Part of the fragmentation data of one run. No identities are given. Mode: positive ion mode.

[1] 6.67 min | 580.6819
89.0617|2, 102.0692|1, 121.0682|2, 124.0834|1, 133.0878|3, 144.0796|1, 165.0922|1, 166.0902|1, 177.1140|2, 247.2094|2, 287.1499|1, 291.2341|1, 407.2072|2, 451.2326|2, 495.2603|1, 539.2912|1, 551.3106|1, 578.3701|6, 578.6730|10, 578.8691|3, 579.0052|9, 580.6764|100

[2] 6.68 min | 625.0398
477.9937|5, 540.0106|11, 558.0209|4, 622.0335|100, 623.0363|20, 625.0376|6

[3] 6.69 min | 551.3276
85.1050|1, 89.0619|3, 121.0666|3, 133.0885|3, 144.0801|2, 147.0828|1, 177.1133|1, 243.1245|1, 247.2082|1, 271.1589|1, 277.0972|1, 287.1493|1, 291.2332|1, 375.2034|1, 407.2057|2, 451.2357|1, 463.2549|1, 495.2629|1, 548.3835|1, 549.3223|12, 549.6536|10, 551.3254|100

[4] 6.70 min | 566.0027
89.0622|3, 121.0656|2, 133.0880|3, 144.0783|1, 177.1132|1, 233.0705|1, 247.2066|1, 271.1553|1, 277.0975|1, 363.1828|1, 375.2047|1, 407.2075|1, 451.2360|2, 495.2646|1, 551.3173|1, 562.4086|1, 563.3539|2, 563.4042|3, 563.4976|2, 563.9966|10, 564.3312|8, 566.0006|100

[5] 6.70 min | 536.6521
89.0620|3, 102.0708|1, 121.0677|3, 133.0882|6, 144.0785|1, 147.0819|1, 165.0950|1, 177.1140|2, 247.2068|2, 271.1550|1, 291.2350|1, 407.2063|2, 451.2349|2, 463.2574|1, 495.2639|2, 507.2855|1, 529.2962|1, 534.3410|14, 534.6454|13, 534.8443|8, 534.9793|12, 536.6501|100

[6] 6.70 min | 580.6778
97.1041|1, 102.0717|1, 133.0871|4, 177.1156|1, 209.1149|1, 233.0735|2, 247.2094|2, 281.1742|1, 391.2091|2, 407.2055|1, 451.2312|2, 495.2608|2, 536.6468|2, 536.9799|2, 541.9818|1, 577.3044|2, 577.3898|1, 578.3685|18, 578.6702|8, 578.8674|11, 579.0041|6, 580.6773|100

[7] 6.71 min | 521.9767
89.0613|3, 121.0660|2, 133.0879|4, 147.0834|2, 155.0700|1, 177.1148|2, 199.0947|2, 247.2083|2, 277.1022|1, 287.1488|1, 375.2046|2, 407.2062|2, 419.2333|2, 451.2370|2, 463.2523|2, 495.2617|2, 507.2912|2, 519.3401|2, 519.3795|3, 519.9697|19, 520.3049|15, 521.9747|100

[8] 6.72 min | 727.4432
89.0620|2, 102.0699|1, 121.0673|1, 124.0822|1, 133.0880|3, 147.0821|1, 177.1148|1, 247.2096|1, 291.2357|1, 684.3911|1, 724.4312|1, 724.9365|1, 727.4412|100

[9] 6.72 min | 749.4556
89.0626|1, 121.0682|1, 133.0882|2, 177.1146|1, 247.2089|1, 291.2355|1, 746.4434|1, 746.9482|1, 747.4496|1, 749.4538|100

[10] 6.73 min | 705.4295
89.0620|1, 121.0672|1, 124.0828|1, 133.0880|2, 177.1152|1, 247.2087|1, 291.2355|1, 365.1395|5, 366.1442|1, 662.3730|1, 702.4175|1, 702.9208|1, 705.4280|100

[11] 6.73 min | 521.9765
89.0626|3, 121.0668|5, 133.0896|4, 177.1151|2, 207.0597|2, 221.1468|2, 233.0729|5, 241.2207|3, 243.1248|3, 271.1585|2, 287.1530|3, 291.2354|2, 407.2204|2, 419.2303|2, 490.3110|2, 495.2635|3, 518.3773|5, 519.3839|22, 519.9688|20, 520.3060|14, 520.3864|5, 521.9747|100

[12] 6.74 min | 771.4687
89.0629|1, 133.0882|2, 144.0788|1, 210.1204|1, 247.2112|1, 291.2350|1, 705.4327|2, 705.9244|2, 706.4288|1, 713.4108|1, 713.9132|1, 727.4379|1, 727.9396|1, 728.4467|1, 768.4626|1, 768.9547|1, 769.4697|1, 771.4675|100

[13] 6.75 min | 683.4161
89.0621|1, 121.0676|1, 133.0882|2, 177.1154|1, 247.2084|1, 291.2377|1, 680.4064|1, 680.9078|1, 681.4092|1, 683.4145|100

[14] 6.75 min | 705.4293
89.0624|1, 133.0885|1, 177.1153|1, 247.2071|1, 365.1392|4, 366.1449|1, 702.4194|1, 702.9259|1, 705.4278|100

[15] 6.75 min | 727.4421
89.0615|1, 133.0884|2, 165.0940|1, 177.1138|1, 247.2092|1, 291.2371|1, 365.1420|1, 661.4001|1, 661.9022|1, 683.4122|1, 683.9218|1, 724.4313|1, 724.9471|1, 725.4364|1, 727.4415|100

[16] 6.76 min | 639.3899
89.0623|1, 102.0701|1, 121.0671|1, 133.0884|2, 177.1153|1, 247.2088|1, 291.2354|1, 337.2088|1, 343.2258|1, 596.3346|1, 636.3796|1, 636.8810|1, 637.3749|1, 639.3878|100

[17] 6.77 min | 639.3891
89.0623|1, 121.0661|1, 133.0873|1, 177.1156|1, 247.2085|1, 343.2269|1, 365.1399|1, 596.3332|1, 636.3792|2, 636.8799|1, 637.3725|1, 639.3881|100

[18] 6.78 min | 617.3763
89.0619|1, 121.0677|1, 133.0886|1, 177.1154|1, 247.2099|1, 291.2316|1, 337.1079|1, 351.9620|1, 393.9749|1, 413.9802|1, 415.9759|1, 455.9916|1, 475.9971|1, 477.9954|2, 540.0099|5, 558.0207|2, 574.3224|1, 574.8240|1, 614.3659|2, 614.8658|1, 615.3698|1, 617.3746|100

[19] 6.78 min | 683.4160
89.0614|1, 121.0668|1, 133.0879|1, 239.1347|1, 247.2098|1, 291.2351|1, 341.2682|1, 365.1441|1, 366.1420|1, 385.1805|1, 617.3735|1, 617.8799|1, 680.4112|1, 680.9091|1, 681.4283|1, 683.4141|100

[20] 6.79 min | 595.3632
89.0614|1, 121.0663|1, 133.0881|1, 247.2095|1, 552.3111|1, 592.3533|1, 592.8544|1, 593.3511|1, 595.3611|100

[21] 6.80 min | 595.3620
89.0616|1, 121.0676|1, 133.0891|1, 247.2095|1, 532.2941|1, 592.3522|2, 592.8556|1, 593.3511|1, 595.3610|100

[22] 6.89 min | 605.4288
307.2277|1, 319.2255|1, 605.4288|100

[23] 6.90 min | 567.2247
233.0824|4, 347.1136|33, 348.1187|6, 445.1877|21, 446.1902|4, 541.6556|3, 549.3488|2, 563.3687|2, 563.4206|3, 563.8146|2, 563.8655|69, 564.3657|58, 564.8666|10, 565.3413|13, 567.2250|100

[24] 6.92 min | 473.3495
472.3000|1, 473.3489|100

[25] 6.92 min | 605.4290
602.2137|2, 602.3693|2, 602.8710|1, 603.3678|1, 603.4177|1, 605.4281|100

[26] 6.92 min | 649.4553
89.0614|1, 133.0851|1, 319.2242|1, 337.1036|2, 351.1648|1, 369.1776|4, 370.1726|1, 371.2053|1, 468.3759|1, 646.3951|8, 646.8959|8, 647.4047|8, 647.9016|2, 649.4545|100

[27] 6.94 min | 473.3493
427.3249|1, 473.3492|100

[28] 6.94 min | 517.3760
133.0869|1, 385.1845|1, 395.1377|1, 449.1717|1, 454.1731|1, 472.1861|1, 515.3494|1, 517.3757|100

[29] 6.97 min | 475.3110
473.3491|100, 475.3101|52

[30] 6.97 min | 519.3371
517.3755|97, 519.3367|100

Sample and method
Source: Homo sapiens
Mass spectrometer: maXis
Preparation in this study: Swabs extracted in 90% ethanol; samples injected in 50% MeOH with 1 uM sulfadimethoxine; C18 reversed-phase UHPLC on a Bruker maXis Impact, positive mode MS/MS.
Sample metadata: method: C18 RP-UHPLC, positive, Bruker maXis Impact; treatment: before probiotic supplement; material: rectal swab; clinical group: pregnant
Title: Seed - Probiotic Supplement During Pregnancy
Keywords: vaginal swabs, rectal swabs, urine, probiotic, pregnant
